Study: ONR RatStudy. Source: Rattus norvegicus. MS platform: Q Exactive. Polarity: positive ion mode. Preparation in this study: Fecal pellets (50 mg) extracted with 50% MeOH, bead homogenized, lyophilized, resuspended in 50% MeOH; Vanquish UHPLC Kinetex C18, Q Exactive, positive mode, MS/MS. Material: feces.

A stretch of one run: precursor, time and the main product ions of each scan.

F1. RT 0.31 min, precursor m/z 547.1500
Peak m/z: 85.028; 98.975; 148.060; 158.997; 173.012; 185.012; 191.023; 201.007; 203.023; 221.033; 228.057; 233.033; 251.044; 293.054; 294.057; 311.064; 312.068; 547.155
Rel. Int.: 6; 4; 9; 8; 9; 9; 5; 5; 7; 7; 4; 4; 6; 81; 10; 100; 10; 29

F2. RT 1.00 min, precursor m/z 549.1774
Peak m/z: 72.081; 353.093; 401.408; 549.179
Rel. Int.: 5; 4; 4; 100

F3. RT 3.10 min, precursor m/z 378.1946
Peak m/z: 133.101; 215.180; 216.183; 261.185; 297.151; 298.155; 343.158
Rel. Int.: 8; 100; 19; 4; 19; 4; 6

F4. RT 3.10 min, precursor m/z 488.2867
Peak m/z: 110.071; 178.098; 184.108; 196.108; 197.112; 488.288
Rel. Int.: 7; 23; 8; 100; 9; 21

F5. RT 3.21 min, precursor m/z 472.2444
Peak m/z: 124.076; 168.066; 180.102; 181.105; 303.170; 304.173; 347.160; 348.164
Rel. Int.: 6; 6; 100; 10; 28; 6; 26; 5

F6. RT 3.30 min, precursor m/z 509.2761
Peak m/z: 144.081; 168.102; 180.102; 181.105; 217.097; 293.185; 305.186
Rel. Int.: 29; 14; 100; 10; 11; 6; 6

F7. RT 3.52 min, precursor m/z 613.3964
Peak m/z: 122.096; 126.091; 164.107; 180.102; 181.109; 182.118; 183.121; 247.180; 289.191; 307.201; 308.204
Rel. Int.: 18; 5; 11; 11; 4; 100; 10; 20; 4; 62; 11

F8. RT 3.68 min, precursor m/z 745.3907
Peak m/z: 321.110; 322.113; 447.272; 448.275; 465.284
Rel. Int.: 49; 7; 100; 24; 5

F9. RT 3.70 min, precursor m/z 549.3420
Peak m/z: 180.102; 299.175; 300.182; 301.186; 424.259; 425.267
Rel. Int.: 10; 38; 100; 20; 7; 12

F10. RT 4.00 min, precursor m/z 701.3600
Peak m/z: 269.190; 315.196; 337.177; 338.181; 351.157; 352.161; 353.173; 355.189; 356.192; 369.168; 370.171; 371.185
Rel. Int.: 9; 12; 19; 6; 31; 6; 11; 42; 12; 100; 22; 7

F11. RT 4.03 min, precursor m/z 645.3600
Peak m/z: 148.076; 180.102; 181.106; 315.196
Rel. Int.: 10; 100; 11; 5

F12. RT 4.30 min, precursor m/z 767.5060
Peak m/z: 180.102; 357.203; 358.207; 359.182; 359.220; 360.224; 431.277; 432.280
Rel. Int.: 9; 4; 4; 14; 70; 16; 100; 22

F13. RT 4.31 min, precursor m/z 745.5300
Peak m/z: 148.073; 180.101; 181.105; 202.083; 213.164; 273.221; 291.231; 301.216; 305.211; 306.214; 315.166; 355.264; 356.267; 357.277; 373.274; 374.279; 452.252; 453.254
Rel. Int.: 25; 41; 7; 42; 8; 17; 8; 18; 15; 8; 14; 100; 36; 9; 48; 9; 51; 10

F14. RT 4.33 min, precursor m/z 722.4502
Peak m/z: 166.086; 168.102; 180.102; 181.105; 287.175; 305.186; 306.189; 430.270; 431.274
Rel. Int.: 4; 12; 100; 8; 6; 24; 4; 38; 9

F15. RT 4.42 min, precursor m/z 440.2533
Peak m/z: 122.096; 136.112; 152.071; 194.081; 227.155; 269.165; 287.175; 288.178; 315.170; 316.173
Rel. Int.: 5; 27; 12; 14; 5; 11; 53; 10; 100; 21

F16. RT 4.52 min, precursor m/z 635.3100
Peak m/z: 164.047; 180.102; 224.060; 242.070; 254.070; 331.137; 343.141; 349.144; 350.147; 361.144; 367.154; 368.159; 385.143; 456.217; 462.323; 510.227; 511.229; 635.319
Rel. Int.: 6; 18; 20; 4; 4; 28; 15; 100; 17; 4; 25; 4; 8; 11; 4; 15; 5; 10

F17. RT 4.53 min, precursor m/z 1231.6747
Peak m/z: 224.060; 331.132; 349.144; 350.147; 367.154; 385.144; 456.217; 510.228; 635.310
Rel. Int.: 10; 14; 100; 12; 28; 9; 9; 12; 6

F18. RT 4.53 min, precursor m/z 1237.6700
Peak m/z: 148.074; 180.102; 202.084; 212.066; 224.066; 225.069; 315.167; 316.170; 327.170; 337.150; 338.151; 349.149; 412.184; 619.346; 641.332; 702.403; 1030.738; 1194.416
Rel. Int.: 15; 7; 64; 7; 82; 5; 100; 9; 16; 56; 6; 7; 4; 9; 9; 5; 5; 5

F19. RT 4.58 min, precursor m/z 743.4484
Peak m/z: 353.173; 354.176; 412.253; 413.267; 414.270
Rel. Int.: 19; 5; 4; 100; 24

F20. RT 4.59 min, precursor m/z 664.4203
Peak m/z: 109.101; 189.127; 203.107; 253.194; 271.206; 285.185; 286.188; 299.200; 300.203; 331.188; 334.238; 335.241; 348.217; 349.221
Rel. Int.: 5; 8; 17; 6; 18; 56; 10; 14; 4; 6; 47; 10; 100; 22

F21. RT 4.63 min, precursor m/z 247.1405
Peak m/z: 56.965; 93.070; 95.086; 124.087; 125.090; 147.117; 173.091; 182.095; 201.163; 206.114; 215.119; 224.125; 225.132
Rel. Int.: 6; 5; 5; 100; 6; 5; 4; 6; 8; 15; 7; 11; 11

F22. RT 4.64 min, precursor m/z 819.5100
Peak m/z: 429.231; 430.235; 447.242; 448.246
Rel. Int.: 30; 6; 100; 22

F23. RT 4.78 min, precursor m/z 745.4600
Peak m/z: 180.102; 327.170; 357.166; 357.204; 358.208; 411.251; 412.254; 413.268
Rel. Int.: 6; 12; 29; 69; 12; 100; 30; 7

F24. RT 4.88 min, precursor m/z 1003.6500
Peak m/z: 95.086; 97.101; 139.075; 165.091; 193.122; 207.138; 215.180; 243.210; 271.205; 289.216; 290.219
Rel. Int.: 4; 6; 8; 7; 12; 12; 9; 6; 7; 100; 14

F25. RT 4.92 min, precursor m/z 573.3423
Peak m/z: 109.101; 146.057; 148.073; 202.084; 203.087; 281.162; 315.167; 316.170; 327.167; 328.172; 573.344
Rel. Int.: 4; 13; 27; 100; 12; 5; 64; 13; 30; 6; 13

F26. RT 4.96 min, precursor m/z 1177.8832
Peak m/z: 135.117; 195.138; 215.180; 243.211; 339.268; 357.279; 358.282; 375.289
Rel. Int.: 4; 5; 6; 4; 11; 100; 18; 6

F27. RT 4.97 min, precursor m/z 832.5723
Peak m/z: 62.061; 268.263; 299.258; 300.261; 379.224; 422.267; 423.270; 440.277; 441.280
Rel. Int.: 27; 6; 100; 21; 5; 22; 6; 32; 7

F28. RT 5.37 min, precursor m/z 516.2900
Peak m/z: 89.060; 165.091; 166.095; 245.048
Rel. Int.: 5; 100; 11; 5

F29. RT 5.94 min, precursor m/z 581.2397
Peak m/z: 225.102; 226.075; 229.097; 241.097; 242.101; 253.097; 255.113; 281.295; 282.279; 283.107; 284.111; 295.107; 296.110; 297.122; 299.138; 299.307; 463.213; 581.241
Rel. Int.: 8; 6; 8; 62; 9; 48; 8; 9; 26; 100; 19; 41; 7; 17; 25; 7; 6; 7

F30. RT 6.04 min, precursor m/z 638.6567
Peak m/z: 89.060; 133.086; 309.326; 310.309; 311.313; 327.337; 593.596; 594.606
Rel. Int.: 10; 5; 36; 100; 20; 30; 18; 4
